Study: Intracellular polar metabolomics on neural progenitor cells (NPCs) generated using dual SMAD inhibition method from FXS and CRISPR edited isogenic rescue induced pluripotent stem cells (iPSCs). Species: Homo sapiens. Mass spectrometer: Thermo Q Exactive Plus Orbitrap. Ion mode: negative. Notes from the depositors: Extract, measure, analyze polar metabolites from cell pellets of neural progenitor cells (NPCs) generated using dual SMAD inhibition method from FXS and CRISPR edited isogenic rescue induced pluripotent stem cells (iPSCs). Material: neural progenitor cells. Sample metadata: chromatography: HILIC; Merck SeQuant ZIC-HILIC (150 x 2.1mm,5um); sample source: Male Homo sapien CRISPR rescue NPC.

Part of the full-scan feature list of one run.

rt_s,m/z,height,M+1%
712,109.941,1.4e5,-
712,253.924,1.2e5,-
712,76.990,9.4e4,-
712,386.034,2.5e5,10
713,133.051,8.2e5,-
713,325.185,7.3e5,-
713,74.992,4.6e5,-
713,134.041,3.6e5,-
713,248.080,1.4e5,-
713,115.910,9.1e4,-
713,339.200,3.2e5,22
713,640.836,1.1e5,-
715,311.169,8.0e5,19
715,376.100,1.8e5,16
715,336.899,1.4e5,23
715,138.030,1.4e5,-
715,139.937,1.4e5,-
715,314.888,9.2e4,-
715,294.881,2.4e5,-
715,563.858,1.1e5,-
716,202.942,3.4e5,-
716,396.866,1.5e5,-
716,134.096,1.1e5,-
716,499.150,1.2e5,-
718,485.135,1.2e5,-
718,135.011,1.2e5,-
718,271.473,1.8e5,-
719,562.858,3.3e5,-
719,485.880,2.8e5,-
719,474.843,2.1e5,-
719,204.938,1.5e5,-
719,388.892,1.5e5,-
719,486.878,1.9e5,18
719,544.848,9.6e4,-
720,134.051,3.2e5,-
720,162.955,1.2e5,-
720,165.077,9.9e4,-
720,229.954,8.9e4,-
722,411.090,1.2e5,20
725,133.050,7.1e5,-
725,134.036,4.7e5,-
725,293.176,2.1e5,-
725,466.870,1.4e5,25
726,134.041,3.1e5,-
726,210.931,2.7e5,-
726,288.909,1.1e5,-
728,124.006,1.0e5,-
732,370.869,3.0e5,-
732,286.912,2.3e5,-
732,172.949,1.1e5,-
732,133.996,1.0e5,-
732,134.959,9.5e4,-
732,161.037,8.9e4,-
733,155.946,5.0e5,-
733,156.943,3.3e5,-
733,134.041,3.1e5,-
733,76.003,1.0e5,-
735,174.954,8.4e5,-
735,133.051,6.6e5,-
735,293.891,2.2e5,-
735,311.902,1.7e5,-
735,194.939,1.1e5,-
735,310.902,7.4e5,-
736,234.921,2.5e5,-
737,233.924,3.3e5,12
737,294.889,1.5e5,-
738,312.899,1.0e5,-
739,133.050,9.4e5,-
739,198.078,3.2e5,-
739,174.961,2.0e5,-
739,212.093,1.4e5,-
739,149.035,1.2e5,-
739,243.100,1.2e5,-
739,203.093,1.0e5,-
739,137.046,1.0e5,-
739,151.062,1.0e5,-
739,158.035,1.0e5,-
739,135.066,9.9e4,-
739,155.035,9.9e4,-
739,187.073,8.9e4,-
741,134.035,7.5e5,-
741,93.008,4.2e5,-
741,134.041,3.2e5,-
741,200.093,1.5e5,-
741,191.093,1.1e5,-
741,142.040,9.8e4,-
741,135.019,9.4e4,-
741,111.044,9.2e4,-
744,74.992,4.1e5,-
746,342.044,5.8e5,-
746,185.111,9.0e4,-
747,302.070,2.9e5,-
749,362.019,4.1e5,12
749,173.008,4.1e5,-
749,128.526,3.6e5,-
749,128.932,1.1e5,-
749,258.062,9.0e4,-
750,663.116,7.6e5,23
750,641.133,7.2e5,27
750,342.032,1.8e5,20
751,159.527,9.6e5,13
751,380.029,8.9e5,14
751,196.061,7.1e5,10
751,172.061,6.3e5,-
751,146.045,5.0e5,-
751,80.016,2.1e5,-
751,441.985,1.8e5,16
751,137.532,1.4e5,-
751,75.513,1.2e5,-
751,649.119,1.2e5,26
751,679.081,1.0e5,26
751,440.009,1.0e5,-
752,133.051,9.1e5,-
752,134.035,8.6e5,-
752,120.019,2.3e5,-
752,94.003,2.2e5,-
752,320.088,1.9e5,-
752,178.061,1.8e5,-
752,132.019,1.3e5,-
752,165.077,1.2e5,-
752,76.003,1.2e5,-
752,146.054,1.2e5,-
752,135.019,1.2e5,-
752,142.040,1.1e5,-
752,104.024,1.1e5,-
752,213.078,1.1e5,-
752,320.093,1.1e5,-
752,172.051,1.1e5,-
752,190.061,1.1e5,-
752,320.244,9.7e4,-
752,79.029,9.6e4,-
752,458.007,1.2e5,-
752,328.048,1.1e5,-
752,685.091,1.0e5,-
754,302.075,1.1e5,-
754,126.018,1.0e5,-
754,176.082,9.5e4,-
754,320.032,9.0e4,-
754,320.055,6.8e5,-
754,419.988,2.2e5,21
754,423.040,1.1e5,-
755,579.992,1.2e5,27
756,502.014,4.4e5,22
756,424.036,4.0e5,17
757,501.018,1.1e5,-
761,134.041,3.0e5,-
761,174.946,2.6e5,-
761,265.148,1.4e5,-
761,110.975,1.0e5,-
761,234.914,1.0e5,-
761,252.924,1.0e5,-
762,153.066,9.9e4,-
763,484.880,6.7e5,-
763,325.184,4.3e5,-
763,339.200,2.1e5,19
763,297.153,2.0e5,-
764,562.858,2.1e5,34
764,411.090,1.0e5,-
764,229.954,8.9e4,-
765,133.050,8.2e5,-
765,134.036,7.3e5,-
765,134.051,3.5e5,-
765,204.938,1.5e5,-
765,205.073,1.3e5,-
765,204.088,1.3e5,-
765,162.030,1.1e5,-
767,311.169,4.7e5,-
767,202.942,3.7e5,-
767,115.910,1.1e5,-
767,110.043,1.1e5,-
767,103.002,1.1e5,-
769,134.059,1.0e5,-
771,134.030,1.4e5,-
771,118.004,9.9e4,-
772,134.041,3.2e5,-
772,134.051,3.2e5,-
774,307.081,1.2e5,-
774,133.997,1.1e5,-
774,185.046,9.6e4,-
775,133.051,8.3e5,-
775,94.003,2.0e5,-
775,138.030,1.6e5,-
775,140.045,1.4e5,-
775,135.066,1.3e5,-
775,76.003,1.3e5,-
775,199.073,1.2e5,-
775,176.046,1.2e5,-
775,191.093,1.1e5,-
775,165.040,1.0e5,-
775,155.035,9.9e4,-
775,100.003,9.9e4,-
775,176.082,9.4e4,-
775,149.071,9.3e4,-
775,95.060,9.3e4,-
775,218.068,9.2e4,-
775,177.066,9.1e4,-
775,104.024,8.9e4,-
777,134.041,3.2e5,-
778,195.085,1.8e5,-
778,213.078,8.9e4,-
780,133.051,8.3e5,-
780,134.036,8.0e5,-
780,74.992,3.9e5,-
780,119.024,3.6e5,-
780,201.078,2.6e5,-
780,188.057,2.3e5,-
780,174.066,2.0e5,-
780,210.078,1.9e5,-
780,89.013,1.7e5,-
780,119.060,1.7e5,-
780,156.056,1.6e5,-
780,158.035,1.5e5,-
780,185.082,1.5e5,-
780,203.093,1.2e5,-
780,151.062,1.1e5,-
780,217.073,1.1e5,-
780,154.061,1.0e5,-
781,174.961,2.6e5,-
781,272.884,1.8e5,-
781,156.077,1.6e5,-
781,369.198,1.2e5,14
782,192.087,8.3e5,8
784,155.946,6.8e5,-
784,134.051,3.2e5,-
784,147.029,1.4e5,-
787,233.924,5.1e5,-
787,156.943,4.3e5,-
787,172.949,1.3e5,-
788,74.992,4.0e5,-
788,234.921,3.3e5,-
791,208.934,8.9e5,-
791,286.912,4.5e5,-
791,210.931,4.0e5,-
791,175.024,2.8e5,-
791,174.040,2.6e5,-
791,288.909,1.8e5,-
791,94.983,1.2e5,-
793,134.041,3.3e5,-
793,134.042,2.7e5,-
795,74.992,4.0e5,-
795,134.051,3.7e5,-
795,117.927,1.3e5,-
795,89.013,1.1e5,-
795,156.951,9.8e4,-
797,134.096,1.1e5,-
800,94.992,4.5e5,-
803,74.992,4.3e5,-
803,120.019,1.1e5,-
804,132.019,9.1e4,-
807,133.997,1.1e5,-
807,312.172,1.1e5,-
808,370.869,3.2e5,-
808,172.949,1.2e5,-
810,94.976,1.3e5,-
811,94.992,4.6e5,-
811,114.932,1.9e5,-
811,134.029,1.0e5,-
814,134.051,3.3e5,-
814,131.038,9.1e4,-
816,133.997,9.8e4,-
817,134.036,5.1e5,-
817,134.041,2.9e5,-
817,106.980,1.4e5,-
817,94.003,1.3e5,-
817,138.030,1.2e5,-
817,176.046,1.1e5,-
817,133.059,1.1e5,-
817,132.019,1.1e5,-
817,178.061,1.0e5,-
817,140.045,1.0e5,-
817,156.056,9.4e4,-
817,158.035,9.2e4,-
817,134.071,9.0e4,-
817,96.055,9.0e4,-
817,205.072,8.9e4,-
820,134.056,9.1e4,-
821,172.965,1.1e5,-
824,371.869,1.0e5,-
826,98.035,1.0e5,-
827,74.992,4.7e5,-
827,94.976,1.5e5,-
829,134.041,3.1e5,-
829,207.066,1.0e5,-
831,134.042,2.8e5,-
833,293.891,3.1e5,-
833,94.976,1.3e5,-
834,172.949,1.1e5,-
834,172.964,1.0e5,-
837,294.888,2.0e5,-
837,133.996,1.1e5,-
840,139.006,2.1e5,-
842,310.902,9.9e5,-
842,134.051,3.3e5,-
842,137.939,3.0e5,-
844,95.012,1.9e5,-
846,94.003,1.1e5,-
847,135.944,7.3e5,-
847,134.041,3.2e5,-
847,94.976,1.4e5,-
847,140.045,9.0e4,-
848,311.902,2.0e5,-
850,134.057,1.1e5,-
852,134.041,3.1e5,-
852,172.949,1.3e5,-
852,172.951,1.1e5,-
853,312.899,1.4e5,-
853,133.996,1.1e5,-
855,134.052,3.3e5,-
855,172.965,1.0e5,-
860,191.057,9.3e4,-
862,94.992,6.2e5,-
863,94.976,1.6e5,-
863,172.950,1.2e5,-
866,134.061,1.2e5,-
866,133.997,1.1e5,-
868,134.041,3.2e5,-
870,134.053,1.3e5,-
878,134.035,5.9e5,-
878,94.976,1.4e5,-
878,76.003,9.8e4,-
878,204.088,9.6e4,-
878,161.082,9.4e4,-
878,135.019,8.9e4,-
879,74.992,4.5e5,-
879,133.996,1.1e5,-
880,134.030,9.1e4,-
882,134.036,5.2e5,-
882,110.043,1.0e5,-
883,94.992,6.8e5,-
883,134.052,3.5e5,-
883,94.003,1.5e5,-
883,105.935,1.5e5,-
883,94.983,1.3e5,-
885,207.066,8.8e4,-
888,200.093,1.1e5,-
888,108.055,9.3e4,-
889,133.059,1.1e5,-
891,134.031,1.4e5,-
891,134.060,1.2e5,-
892,134.041,3.3e5,-
893,133.996,1.1e5,-
898,134.041,3.2e5,-
901,74.992,4.4e5,-
902,134.071,1.0e5,-
904,89.013,1.1e5,-
904,161.082,9.0e4,-
905,133.996,1.0e5,-
905,172.949,1.0e5,-
905,176.046,8.9e4,-
906,119.060,9.7e4,-
908,133.051,6.9e5,-
908,134.041,3.3e5,-
909,114.935,9.5e4,-
914,123.901,1.4e5,-
918,134.042,3.0e5,-
922,388.892,1.9e5,-
924,466.870,1.8e5,-
924,133.059,1.0e5,-
924,205.072,1.0e5,-
924,563.858,8.8e4,-
925,134.036,6.5e5,-
925,98.035,9.1e4,-
927,157.013,8.8e4,-
928,134.041,3.0e5,-
928,562.858,2.7e5,-
930,74.992,4.3e5,-
931,134.041,2.6e5,-
931,486.878,1.8e5,-
931,135.019,1.2e5,-
931,149.035,1.2e5,-
931,132.019,9.8e4,-
931,146.054,9.4e4,-
931,153.030,9.2e4,-
931,96.055,8.9e4,-
932,133.996,1.1e5,-
934,484.880,8.9e5,26
937,94.992,9.7e5,-
937,134.051,3.4e5,-
937,134.060,1.1e5,-
940,134.041,3.4e5,-
941,134.041,2.7e5,-
943,544.847,1.1e5,-
945,408.899,3.6e5,-
947,134.035,5.1e5,-
947,74.992,4.0e5,-
947,176.046,1.2e5,-
948,191.057,1.3e5,-
948,89.013,1.1e5,-
948,211.073,9.8e4,-
948,149.035,9.1e4,-
950,133.051,6.1e5,-
950,107.024,4.2e5,-
950,134.052,3.3e5,-
950,93.008,3.2e5,-
950,173.046,2.1e5,-
950,94.003,1.6e5,-
950,138.030,1.4e5,-
950,98.035,1.1e5,-
950,203.057,9.5e4,-
951,200.093,1.0e5,-
